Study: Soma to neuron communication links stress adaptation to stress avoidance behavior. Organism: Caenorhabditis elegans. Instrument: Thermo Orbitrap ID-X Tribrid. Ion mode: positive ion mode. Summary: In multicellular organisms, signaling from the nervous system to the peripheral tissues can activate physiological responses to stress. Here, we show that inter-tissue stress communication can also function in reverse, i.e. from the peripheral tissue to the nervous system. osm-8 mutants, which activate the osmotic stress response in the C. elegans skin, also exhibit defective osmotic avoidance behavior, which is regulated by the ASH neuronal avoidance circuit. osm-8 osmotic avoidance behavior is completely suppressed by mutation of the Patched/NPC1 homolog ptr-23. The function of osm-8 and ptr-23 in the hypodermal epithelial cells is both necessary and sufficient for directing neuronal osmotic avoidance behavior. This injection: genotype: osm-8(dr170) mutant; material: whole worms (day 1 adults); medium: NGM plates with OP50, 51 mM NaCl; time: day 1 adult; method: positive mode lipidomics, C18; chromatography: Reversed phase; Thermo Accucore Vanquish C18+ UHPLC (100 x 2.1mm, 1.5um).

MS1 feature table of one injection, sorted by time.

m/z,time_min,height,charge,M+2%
269.1379,0.24,1.4e5,-,-
291.1074,0.64,8.7e5,-,-
300.2016,0.64,6.2e5,-,-
298.0967,0.64,5.3e5,-,-
818.3588,0.64,3.8e5,-,-
284.1605,0.64,2.5e5,-,-
353.2318,0.64,2.0e5,-,-
520.2749,0.64,1.5e5,-,-
344.2278,0.67,6.0e5,-,-
399.1549,0.67,5.1e5,-,-
446.2382,0.67,4.4e5,-,-
388.2540,0.67,3.2e5,-,-
432.2801,0.67,2.9e5,-,-
490.2644,0.67,2.7e5,-,-
570.4575,0.67,1.3e5,-,-
279.1955,0.67,1.1e5,-,-
428.3368,0.67,1.1e5,-,-
285.1326,0.67,1.1e5,-,-
255.2430,0.70,6.2e5,-,-
257.2222,0.70,5.5e5,-,-
350.1807,0.70,5.5e5,-,-
356.2695,0.70,5.3e5,-,-
255.2066,0.70,4.2e5,-,-
269.2222,0.70,4.0e5,-,-
256.2018,0.70,3.1e5,-,-
287.1753,0.70,3.0e5,-,-
504.2802,0.70,2.9e5,-,-
273.2171,0.70,2.4e5,-,-
299.2327,0.70,2.1e5,-,-
541.3481,0.70,2.0e5,-,-
532.3468,0.70,2.0e5,-,-
257.1858,0.70,1.8e5,-,-
254.2227,0.70,1.8e5,-,-
414.3210,0.70,1.7e5,-,-
388.3056,0.70,1.4e5,-,-
354.2276,0.70,1.1e5,-,-
501.2957,0.72,7.5e5,1,-
541.3271,0.72,4.7e5,-,-
558.3421,0.72,3.9e5,-,-
270.2175,0.72,3.9e5,-,-
262.2376,0.72,3.8e5,-,-
585.3527,0.72,3.3e5,-,-
271.2378,0.75,6.9e5,-,-
482.2359,0.75,6.0e5,-,-
519.1963,0.75,5.0e5,-,-
328.2115,0.75,3.7e5,-,-
382.2201,0.75,3.6e5,-,-
323.1463,0.75,3.1e5,-,-
496.3493,0.75,3.0e5,-,-
293.1732,0.75,2.1e5,-,-
287.2328,0.75,2.1e5,-,-
285.2171,0.75,2.0e5,-,-
455.2248,0.75,1.9e5,-,-
278.1855,0.77,7.0e5,2,-
314.1962,0.77,6.0e5,-,-
258.2426,0.77,5.8e5,-,-
461.2578,0.77,5.2e5,-,-
417.2310,0.77,3.6e5,-,-
258.1698,0.77,3.1e5,-,-
329.0633,0.77,2.7e5,-,-
572.3578,0.77,2.3e5,-,-
271.2015,0.77,2.3e5,-,-
455.3476,0.77,2.1e5,-,-
327.2066,0.77,1.5e5,-,-
724.5104,0.80,8.4e5,1,-
300.2167,0.80,8.2e5,-,-
270.2425,0.80,8.2e5,1,-
256.2269,0.80,7.0e5,-,-
386.2898,0.80,6.9e5,-,-
284.1855,0.80,6.8e5,-,-
291.1071,0.80,6.4e5,-,-
328.2481,0.80,3.5e5,-,-
309.1674,0.80,2.9e5,-,-
267.2066,0.80,2.7e5,-,-
281.2584,0.80,2.4e5,-,-
398.2405,0.80,2.4e5,-,-
251.2116,0.80,1.9e5,-,-
312.2168,0.80,1.8e5,-,-
346.2950,0.80,1.8e5,-,-
284.2582,0.82,5.9e5,-,-
298.2011,0.82,5.2e5,-,-
372.2743,0.82,4.7e5,-,-
322.2117,0.82,4.3e5,-,-
254.2113,0.82,3.6e5,-,-
274.2011,0.82,3.6e5,-,-
342.2273,0.82,3.4e5,-,-
288.2168,0.82,3.3e5,-,-
259.2015,0.82,2.5e5,-,-
252.2321,0.82,2.5e5,-,-
350.2172,0.82,2.2e5,-,-
282.2790,0.82,2.0e5,-,-
483.3426,0.82,2.0e5,-,-
296.2581,0.82,1.5e5,-,-
282.2062,0.82,1.4e5,-,-
610.3808,0.85,8.4e5,-,-
266.2324,0.85,7.6e5,-,-
399.1548,0.85,6.3e5,-,-
269.1746,0.85,6.2e5,-,-
260.1854,0.85,3.8e5,-,-
268.2634,0.85,2.9e5,-,-
297.1419,0.85,2.6e5,-,-
268.1903,0.85,2.1e5,-,-
312.2532,0.85,2.0e5,-,-
252.1957,0.85,2.0e5,-,-
743.4323,0.87,7.2e5,1,-
456.7929,0.87,4.9e5,-,-
286.2375,0.87,4.8e5,-,-
271.1902,0.87,4.7e5,-,-
406.7850,0.87,4.4e5,2,-
255.1590,0.87,4.2e5,-,-
302.2324,0.87,3.7e5,-,-
289.2484,0.87,3.5e5,-,-
372.2197,0.87,3.3e5,2,-
270.2790,0.87,3.2e5,-,-
300.1804,0.87,3.1e5,-,-
256.2084,0.87,2.9e5,-,-
266.2113,0.87,2.8e5,-,-
344.2794,0.87,2.6e5,-,-
266.1749,0.87,2.3e5,-,-
812.5626,0.87,2.0e5,1,-
318.2637,0.87,2.0e5,-,-
282.1698,0.87,1.9e5,-,-
326.2324,0.87,1.8e5,-,-
304.2480,0.87,1.8e5,-,-
322.2012,0.87,1.6e5,-,-
266.2477,0.87,1.5e5,-,-
292.2272,0.87,1.5e5,-,-
415.2399,0.87,1.4e5,-,-
409.2806,0.90,5.2e5,-,-
402.2848,0.90,4.9e5,-,-
306.2062,0.90,4.6e5,-,-
250.1186,0.90,3.7e5,-,-
256.1906,0.90,3.5e5,-,-
423.3215,0.90,3.2e5,-,-
290.1960,0.90,3.0e5,-,-
388.2330,0.90,2.4e5,-,-
285.2059,0.90,2.3e5,-,-
360.2743,0.90,2.1e5,-,-
394.2438,0.90,1.9e5,-,-
265.1434,0.90,1.9e5,-,-
358.2950,0.90,1.9e5,-,-
374.2900,0.90,1.6e5,-,-
372.3103,0.90,1.4e5,-,-
296.1855,0.90,1.3e5,-,-
272.2219,0.93,7.6e5,-,-
499.3738,0.93,7.1e5,-,-
267.1953,0.93,4.7e5,-,-
250.1800,0.93,4.6e5,-,-
316.2479,0.93,4.3e5,-,-
279.1955,0.93,3.7e5,-,-
293.2110,0.93,3.5e5,-,-
257.1746,0.93,3.4e5,-,-
251.1641,0.93,3.4e5,-,-
602.3988,0.93,3.3e5,-,-
274.2375,0.93,3.2e5,-,-
299.1851,0.93,3.0e5,-,-
271.1539,0.93,2.3e5,-,-
326.2688,0.93,2.2e5,-,-
302.2688,0.93,2.1e5,-,-
341.2321,0.93,2.0e5,-,-
376.2687,0.93,1.8e5,-,-
332.1701,0.93,1.6e5,-,-
446.2748,0.93,1.6e5,-,-
327.1799,0.93,1.4e5,-,-
414.2846,0.93,1.2e5,-,-
599.4212,0.93,1.1e5,-,-
434.7797,0.95,8.0e5,2,-
288.2532,0.95,6.9e5,1,-
621.3720,0.95,5.2e5,1,-
379.2702,0.95,5.0e5,-,-
730.4421,0.95,4.8e5,1,-
300.2532,0.95,3.8e5,-,-
359.2063,0.95,3.7e5,-,-
868.5520,0.95,3.4e5,-,-
339.2527,0.95,3.3e5,-,-
323.2214,0.95,3.2e5,-,-
309.2059,0.95,3.0e5,-,-
334.2223,0.95,2.8e5,-,-
325.2008,0.95,2.8e5,-,-
261.1095,0.95,2.0e5,-,-
650.4119,0.95,1.9e5,-,-
280.1903,0.95,1.9e5,-,-
370.2586,0.95,1.8e5,-,-
353.2320,0.95,1.8e5,-,-
402.3213,0.95,1.6e5,-,-
390.2850,0.95,1.5e5,-,-
355.2111,0.95,1.4e5,-,-
467.2501,0.98,7.2e5,-,-
297.2060,0.98,4.6e5,-,-
698.3896,0.98,3.9e5,1,-
311.2216,0.98,3.5e5,-,-
281.1745,0.98,3.2e5,-,-
279.0931,0.98,3.1e5,-,-
327.2164,0.98,2.0e5,-,-
406.2796,0.98,1.7e5,-,-
412.3421,0.98,1.4e5,-,-
378.2481,0.98,1.4e5,-,-
398.2895,0.98,1.4e5,-,-
444.2958,0.98,1.3e5,-,-
396.2222,0.98,1.3e5,-,-
